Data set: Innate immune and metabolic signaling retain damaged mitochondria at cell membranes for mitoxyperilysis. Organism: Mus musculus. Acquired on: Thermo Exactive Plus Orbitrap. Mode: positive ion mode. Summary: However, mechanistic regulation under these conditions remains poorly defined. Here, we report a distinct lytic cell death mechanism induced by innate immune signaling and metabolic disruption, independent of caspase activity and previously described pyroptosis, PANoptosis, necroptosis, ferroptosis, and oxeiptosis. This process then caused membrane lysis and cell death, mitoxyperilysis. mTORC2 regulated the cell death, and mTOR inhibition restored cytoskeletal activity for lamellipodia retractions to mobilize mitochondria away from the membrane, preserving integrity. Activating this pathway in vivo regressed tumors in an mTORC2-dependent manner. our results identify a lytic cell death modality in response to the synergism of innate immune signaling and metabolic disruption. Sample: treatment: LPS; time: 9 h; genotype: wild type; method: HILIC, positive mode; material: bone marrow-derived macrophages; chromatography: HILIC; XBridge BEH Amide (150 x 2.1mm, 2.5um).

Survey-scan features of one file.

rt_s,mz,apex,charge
511,185.1591,4.3e5,-
511,318.2894,3.8e5,-
511,372.2582,2.6e5,-
511,728.5176,2.5e5,-
511,357.3002,2.1e5,-
513,277.2379,6.8e5,-
513,104.0236,6.3e5,-
513,460.2684,5.4e5,-
513,488.2998,4.7e5,-
513,186.1963,2.8e5,-
513,349.1822,2.2e5,-
515,225.2070,5.1e5,-
515,266.2220,3.1e5,-
515,215.2114,2.0e5,-
518,360.2370,4.1e5,-
518,288.1984,3.1e5,-
518,256.2377,2.3e5,-
520,136.0617,2.3e6,1
520,388.2531,3.2e5,-
520,221.9377,3.1e5,-
520,485.3576,2.9e5,-
520,367.1318,2.8e5,-
520,704.5200,2.7e5,-
520,733.5549,2.2e5,-
522,706.5356,1.1e6,1
522,314.0909,4.1e5,-
522,274.1828,2.4e5,-
525,299.0927,3.3e5,-
525,320.3050,2.7e5,-
527,521.3347,4.6e5,-
527,331.2846,4.3e5,1
529,260.1673,8.2e5,-
529,217.1043,7.2e5,-
529,127.0996,3.3e5,-
529,361.3315,2.2e5,-
529,432.2794,2.0e5,-
531,678.5041,7.7e5,1
531,732.5515,4.7e5,-
531,195.1225,4.0e5,-
531,152.0566,2.8e5,-
534,246.1516,8.7e5,1
534,240.0450,4.8e5,-
536,81.0447,2.3e6,-
536,239.1484,5.7e5,-
536,603.5337,4.5e5,1
536,284.2060,3.3e5,-
536,139.0739,2.8e5,-
536,151.0964,2.8e5,-
536,328.2320,2.0e5,-
538,165.0756,7.3e5,-
538,261.1302,5.5e5,-
538,120.0654,5.3e5,-
538,250.0929,3.6e5,-
538,300.2008,2.3e5,-
538,283.1743,2.2e5,-
541,344.2057,2.3e6,1
541,321.1299,2.1e6,1
541,299.1480,9.7e5,-
541,135.0803,8.8e5,-
541,585.3733,2.5e5,-
543,173.0783,4.7e5,-
543,305.1562,3.5e5,-
545,700.5695,1.2e6,1
545,722.5516,7.3e5,1
545,219.9406,3.6e5,-
545,337.8543,2.7e5,-
545,682.5587,2.7e5,-
548,316.7755,5.0e5,-
548,490.2428,2.6e5,-
548,169.0687,2.6e5,-
552,140.9034,1.2e6,-
552,96.9217,5.1e5,-
554,256.8202,2.0e6,-
554,138.9064,1.9e6,-
554,254.8231,1.5e6,-
554,196.8649,1.5e6,-
554,198.8620,1.3e6,-
554,258.8172,9.4e5,-
554,314.7785,7.4e5,-
554,194.0810,6.8e5,-
554,127.0501,5.8e5,-
554,338.0493,5.2e5,-
554,372.7369,4.9e5,-
554,312.7814,4.6e5,-
554,200.8591,4.3e5,-
554,343.0048,4.2e5,-
554,374.7341,4.1e5,-
554,238.0446,4.0e5,-
554,345.0017,3.6e5,-
554,314.3408,3.1e5,-
554,561.3625,2.7e5,-
554,432.6928,2.6e5,-
554,177.0434,2.6e5,-
554,370.7399,2.3e5,-
554,142.9005,2.3e5,-
554,179.0404,2.3e5,-
554,265.0788,2.2e5,-
554,430.6957,2.2e5,-
554,342.0434,2.2e5,-
554,376.7310,2.0e5,-
554,711.0676,2.0e5,-
557,168.0654,2.8e6,-
559,150.0549,1.8e6,1
561,379.0688,2.0e6,1
561,408.1941,1.1e6,1
561,393.1580,9.1e5,-
561,116.0818,5.5e5,-
561,531.0778,4.4e5,-
561,836.5394,4.2e5,-
561,114.0371,4.2e5,-
561,115.0501,3.9e5,-
561,300.1684,3.7e5,-
561,373.0608,3.1e5,-
561,163.1231,3.1e5,-
561,272.1371,2.7e5,-
561,62.9819,2.4e5,-
561,190.9925,2.4e5,-
561,486.8868,2.2e5,-
564,327.0053,2.3e6,1
564,348.9872,2.2e6,1
564,370.9691,1.8e6,1
564,365.1923,3.7e5,-
564,544.9603,3.6e5,-
564,522.9781,3.5e5,-
564,212.9533,3.2e5,-
564,526.3604,2.8e5,2
564,627.5328,2.2e5,-
564,663.4517,2.0e5,-
566,428.9279,4.2e5,-
566,425.2136,4.1e5,-
566,309.1112,3.5e5,-
566,101.0345,3.2e5,-
566,125.0902,2.8e5,-
566,736.5403,2.4e5,-
566,113.0708,2.4e5,-
566,121.0395,2.1e5,-
566,146.0923,2.1e5,-
568,81.0447,1.1e6,-
568,290.1412,5.3e5,-
568,384.7709,3.9e5,2
568,441.2965,3.0e5,-
568,193.1310,2.9e5,-
571,885.5428,9.6e5,1
571,603.5336,9.6e5,1
571,183.0991,7.8e5,-
571,187.1189,5.0e5,-
571,201.0886,3.4e5,-
571,605.5498,2.6e5,1
571,880.5872,2.4e5,-
571,667.9487,2.1e5,2
571,883.5275,2.0e5,-
573,130.0862,1.9e6,-
573,857.5109,4.3e5,1
575,859.5267,8.1e5,1
575,575.5019,4.4e5,1
575,881.5094,3.9e5,1
577,577.5178,9.6e5,1
577,224.0289,3.7e5,-
580,339.2883,2.3e6,1
580,533.2845,1.9e6,1
580,549.4872,3.6e5,-
580,831.4965,2.6e5,-
582,281.0947,3.1e6,1
582,555.2654,1.1e6,1
582,89.1072,5.8e5,-
582,199.1803,5.3e5,-
582,511.3023,5.1e5,-
582,305.1520,4.4e5,-
582,325.0583,3.3e5,-
582,832.5045,2.7e5,1
582,74.1133,2.5e5,-
584,254.9377,2.6e6,-
584,258.2784,2.0e6,1
584,161.0184,1.5e6,-
584,187.1439,1.1e6,1
584,256.9347,7.7e5,-
584,812.5393,6.9e5,-
584,152.9898,5.3e5,-
584,312.8960,5.2e5,-
584,810.5230,4.9e5,1
584,834.5219,3.8e5,1
584,314.8931,3.4e5,-
584,204.1050,2.8e5,-
584,370.8545,2.6e5,-
584,256.8497,2.4e5,-
584,372.8516,2.2e5,-
587,144.9820,1.8e6,-
587,217.9854,1.2e6,-
587,271.2624,8.4e5,-
587,163.0340,3.8e5,-
587,166.0861,3.6e5,-
587,806.4891,3.5e5,1
587,268.9977,2.4e5,-
587,297.2779,2.3e5,-
587,232.9559,2.2e5,-
589,240.2065,7.5e5,-
589,280.1848,5.4e5,3
589,85.0396,5.0e5,-
589,186.9952,4.8e5,-
589,174.0218,2.3e5,-
591,293.1901,4.2e5,-
591,311.2572,3.3e5,-
591,103.9555,2.8e5,-
591,419.7737,2.3e5,-
594,786.5976,8.1e5,1
594,146.9802,7.4e5,-
594,200.8590,3.4e5,-
594,125.0709,3.2e5,-
594,724.5244,3.1e5,1
594,756.4750,2.8e5,-
594,184.9796,2.4e5,-
596,760.5817,2.8e6,1
596,758.5661,7.5e5,-
596,782.5644,5.2e5,1
596,316.7754,3.8e5,-
596,182.1902,3.7e5,-
596,746.6036,3.0e5,1
596,585.3734,2.3e5,-
598,732.5515,2.3e6,1
598,272.1308,8.6e5,1
598,702.5407,5.3e5,1
598,245.1490,2.8e5,-
598,718.5719,2.7e5,-
598,162.9976,2.6e5,-
598,768.5498,2.0e5,-
601,734.5674,1.5e6,1
601,138.0913,1.3e6,1
601,258.8171,6.6e5,-
601,704.5199,4.7e5,-
601,744.5516,4.1e5,1
601,746.5678,3.8e5,1
601,144.0654,3.0e5,-
601,756.5486,2.8e5,-
601,236.0323,2.7e5,-
601,192.0686,2.1e5,-
601,432.6927,2.1e5,-
603,706.5356,2.0e6,1
603,718.5357,4.6e5,1
603,326.3771,2.9e5,-
605,678.5038,5.4e5,-
605,291.1153,3.6e5,-
605,370.7399,2.2e5,-
608,155.1541,1.7e6,1
608,727.5700,5.9e5,-
608,528.1793,2.4e5,-
608,430.6955,2.3e5,-
610,323.1084,1.8e6,-
610,198.8619,1.1e6,-
610,150.0582,1.1e6,-
610,134.0599,8.4e5,-
610,785.6501,6.4e5,1
610,368.1661,6.0e5,-
610,345.0902,5.5e5,-
610,360.3614,4.2e5,-
610,381.1612,4.1e5,-
610,353.1155,3.7e5,-
610,372.7369,3.7e5,-
610,396.1974,3.3e5,-
610,298.3459,2.4e5,-
612,230.2474,2.5e6,1
612,226.1910,2.4e6,-
612,184.0727,9.1e5,-
612,185.1282,2.1e5,-
615,309.1258,1.1e6,1
615,732.6071,9.6e5,1
615,729.5880,4.6e5,1
615,753.5841,3.5e5,-
617,460.2685,2.7e6,-
617,309.1112,1.8e6,-
617,332.3302,1.6e6,1
617,432.2371,1.3e6,-
617,717.5878,1.2e6,1
617,473.2638,1.0e6,-
617,316.2109,7.1e5,-
617,382.2001,5.2e5,-
617,119.0854,5.1e5,-
617,538.3499,4.6e5,-
617,430.2425,4.5e5,-
619,61.0398,3.1e6,-
619,783.5122,2.4e6,1
619,726.0559,1.0e6,-
619,428.3724,9.9e5,-
619,761.6242,8.0e5,1
619,841.4700,6.2e5,1
619,243.1823,5.5e5,-
619,784.0140,4.9e5,-
619,754.5333,3.6e5,2
619,351.9792,3.5e5,-
619,485.3577,3.1e5,-
619,481.3393,2.4e5,-
619,352.2300,2.4e5,-
619,741.5274,2.3e5,-
619,877.5616,2.2e5,-
622,426.3568,2.4e6,1
622,304.2990,1.2e6,1
622,124.9997,1.1e6,-
622,723.5386,5.8e5,1
622,479.3236,3.6e5,-
622,463.3286,3.6e5,-
622,96.2190,2.2e5,-
624,278.1848,1.4e6,-
624,118.0861,1.0e6,-
624,711.5385,6.7e5,1
624,227.1944,3.4e5,-
624,71.0853,2.8e5,-
624,120.1018,2.0e5,-
626,697.5226,1.3e6,1
626,555.3624,6.0e5,1
626,267.1444,2.2e5,-
629,240.0451,9.2e5,1
629,312.7814,3.2e5,-
629,661.5261,2.9e5,-
629,432.6927,2.3e5,-
629,281.1850,2.1e5,-
629,374.5772,2.0e5,-
631,124.0868,2.1e6,-
631,398.3254,7.3e5,-
631,136.0215,3.7e5,-
631,374.7339,2.9e5,-
631,98.0712,2.8e5,-
631,434.3365,2.3e5,-
633,256.8200,1.4e6,-
633,254.8230,1.1e6,-
633,196.8649,1.1e6,-
633,314.7783,5.9e5,-
633,508.3755,4.9e5,-
633,342.3356,3.6e5,-
633,113.0344,3.6e5,-
633,240.2681,3.2e5,-
633,430.6955,2.0e5,-
636,432.2369,1.6e6,-
636,473.2636,1.5e6,-
636,336.3129,1.5e6,1
636,119.0854,5.5e5,-
638,836.5394,1.5e6,-
638,838.5555,7.4e5,1
638,242.3825,5.4e5,-
638,494.3597,4.8e5,-
638,834.5221,4.5e5,-
638,858.5214,4.5e5,-
638,717.5513,4.0e5,-
638,256.2992,3.4e5,-
638,242.0423,3.4e5,-
638,141.1021,3.4e5,-
638,123.0803,2.4e5,-
640,706.5918,1.5e6,-
640,814.5570,6.6e5,1
640,811.6660,6.5e5,1
640,326.3770,4.7e5,-
640,194.0810,3.6e5,-
640,213.0754,3.1e5,-
640,242.1834,3.0e5,-
640,808.5080,2.7e5,-
640,331.2039,2.5e5,-
640,835.6632,2.4e5,-
640,569.3415,2.3e5,-
640,832.5056,2.2e5,-
642,787.6659,2.0e6,1
642,544.3386,1.5e6,-
642,785.6498,1.5e6,1
642,488.3103,1.1e6,-
642,251.0768,8.4e5,-
642,799.6654,5.2e5,1
642,214.1712,4.0e5,-
642,192.1381,2.9e5,-
642,653.5487,2.6e5,-
645,171.1490,2.5e6,-
645,625.5170,2.2e6,1
645,480.3440,1.9e6,1
645,215.2503,1.7e6,1
645,137.0457,1.4e6,-
645,887.5611,1.4e6,1
645,71.0854,1.2e6,-
645,552.4019,1.1e6,-
645,759.6338,9.0e5,1
645,360.3614,7.1e5,-
645,810.5232,6.8e5,1
645,729.5876,6.3e5,-
645,719.5671,3.8e5,-
645,419.7738,3.6e5,-
645,298.3459,3.6e5,-
645,324.2945,2.3e5,-
645,309.2852,2.2e5,-
645,313.1538,2.1e5,-
647,332.3302,2.8e6,1
647,788.5404,2.1e6,1
647,717.5878,1.6e6,1
647,629.5490,1.4e6,1
647,124.9998,1.4e6,-
647,486.2947,1.1e6,-
647,337.3334,7.5e5,-
647,214.3350,6.4e5,-
647,477.4901,6.4e5,-
647,280.1847,5.8e5,-
647,85.1009,3.7e5,-
647,338.3368,2.9e5,-
647,339.3304,2.6e5,-
647,178.1224,2.6e5,-
649,689.5565,3.0e6,1
649,701.5567,2.1e6,1
